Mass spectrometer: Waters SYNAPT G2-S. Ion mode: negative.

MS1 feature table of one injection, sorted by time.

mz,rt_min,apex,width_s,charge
398.8657,6.09,6.5e2,14,-
670.3495,6.09,6.0e2,2,-
860.0430,6.09,4.4e2,11,-
346.0527,6.09,4.1e2,9,-
162.8935,6.09,3.2e2,21,-
230.1036,6.09,3.1e2,3,-
244.8868,6.09,2.9e2,5,-
226.9469,6.09,1.7e2,5,-
392.0723,6.09,6.3e2,1,-
260.0532,6.09,3.8e2,8,-
274.1282,6.09,3.4e2,2,-
281.1071,6.09,3.1e2,12,-
358.1621,6.09,2.4e2,3,-
398.0494,6.09,1.7e2,2,-
838.0634,6.09,6.7e2,23,1
991.1993,6.09,5.8e2,2,-
466.8530,6.09,4.7e2,3,-
154.9472,6.09,2.8e2,22,-
789.3625,6.09,2.7e2,5,-
324.9239,6.09,2.5e2,4,-
765.3116,6.09,2.5e2,2,-
258.9913,6.09,2.5e2,3,-
465.1032,6.09,2.4e2,1,-
392.8494,6.09,2.2e2,5,-
913.4299,6.09,2.2e2,9,-
289.8869,6.09,2.0e2,9,-
290.9483,6.09,1.8e2,7,-
92.9839,6.10,4.0e2,6,-
926.0833,6.10,3.5e2,8,-
256.9551,6.10,2.6e2,4,-
396.8926,6.10,1.6e2,5,-
928.0344,6.10,4.4e2,2,-
996.0120,6.10,3.9e2,6,-
124.0080,6.10,3.4e2,7,-
1013.1857,6.10,3.0e2,15,-
332.8697,6.10,2.9e2,4,-
304.9115,6.10,2.4e2,2,-
321.9501,6.10,2.2e2,3,-
671.3504,6.10,1.7e2,2,-
102.9564,6.11,2.9e2,12,-
